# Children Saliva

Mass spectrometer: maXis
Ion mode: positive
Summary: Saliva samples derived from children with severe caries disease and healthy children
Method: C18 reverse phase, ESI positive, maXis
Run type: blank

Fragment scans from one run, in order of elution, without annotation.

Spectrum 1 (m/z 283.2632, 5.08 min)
283.266   100
281.164   12
268.051   4
267.188   24
264.235   21
251.124   24
247.244   18
244.129   13
243.108   19
242.222   25
241.939   20
229.096   11
226.004   5
223.169   20
198.187   15
196.017   30
188.014   28
186.052   13
185.122   20
184.137   14
182.147   29
171.142   14
171.012   16
161.011   26
139.108   20
107.085   21
99.121   18
95.084   21
85.100   52

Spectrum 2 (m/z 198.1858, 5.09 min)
198.186   100
194.966   11
181.155   13
176.955   10
176.011   8
163.150   14
160.104   15
159.142   9
159.020   2
158.961   27
158.003   63
148.976   11
146.968   6
145.917   12
144.986   17
116.972   7
113.983   6
106.993   21

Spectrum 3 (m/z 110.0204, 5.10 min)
110.021   100
102.021   8
100.950   6
99.090   1
99.013   43
98.013   13
96.009   9
90.997   5
90.009   11
89.007   9
87.005   46
77.996   9

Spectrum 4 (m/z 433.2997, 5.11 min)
433.302   100
420.085   17
411.852   14
408.007   16
395.222   14
394.265   12
391.120   12
381.182   11
374.825   16
372.827   14
368.108   13
364.812   11
352.156   7
347.194   14
334.802   11
321.192   11
321.118   11
319.717   5
304.969   14
282.119   17
274.927   17
271.914   19
265.246   10
244.033   13
243.026   12
214.989   31
213.004   18
198.990   14
197.025   12
183.147   22
180.001   14
176.985   14
176.948   21
164.981   35
153.044   20

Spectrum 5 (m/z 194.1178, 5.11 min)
194.114   100
171.960   14
170.994   17
170.945   12
169.963   9
159.008   4
153.949   58
151.940   14
135.076   19
134.065   26
109.963   19
107.962   18
95.047   19

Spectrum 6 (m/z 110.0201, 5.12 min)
110.021   100
99.951   17
99.013   85
98.012   37
97.901   9
97.884   10
96.007   4
90.008   16
89.009   6
87.005   77
82.996   29
81.070   14
79.016   10
77.999   36

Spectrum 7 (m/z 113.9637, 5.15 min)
114.091   100
114.002   1
113.963   53
113.943   4

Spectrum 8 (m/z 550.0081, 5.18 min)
545.940   9
539.505   8
538.541   13
538.503   17
536.987   13
527.995   11
527.483   21
527.127   7
526.990   100
526.687   7
526.492   7
525.998   6
523.966   7
516.326   8
515.166   9
502.354   7
490.991   7
490.863   6
477.405   9
475.891   7
470.985   10
463.478   7
454.936   7
411.939   9
394.105   7
312.995   8
308.289   6
295.127   7
256.970   9
251.098   9
247.930   7
206.982   9
195.045   7
170.167   9
166.949   6
115.962   12

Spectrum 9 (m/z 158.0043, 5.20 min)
158.003   85
153.952   8
148.020   20
145.942   11
143.009   9
128.952   42
125.003   42
117.927   13
116.976   100
114.970   31
112.972   17
106.992   40
103.078   10

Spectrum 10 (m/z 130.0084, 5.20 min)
130.008   100
120.025   12
114.973   15
111.113   12
102.014   12
97.011   21
86.018   12
78.988   9

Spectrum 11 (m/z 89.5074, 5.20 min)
87.195   9
87.179   18
87.004   100
86.505   11

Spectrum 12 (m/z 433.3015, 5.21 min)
433.307   100
431.230   15
417.307   17
414.852   13
389.839   6
388.823   8
387.276   19
329.188   13
328.997   12
326.147   22
317.155   25
317.126   14
311.861   14
311.170   14
301.117   19
292.867   10
285.073   12
282.105   15
259.073   24
256.235   18
249.078   18
237.025   16
229.003   12
226.104   17
224.085   14
210.995   11
196.985   9
195.996   21
184.072   31
184.009   17
182.207   21
182.006   11
181.002   25
180.000   27
179.000   15
164.984   18
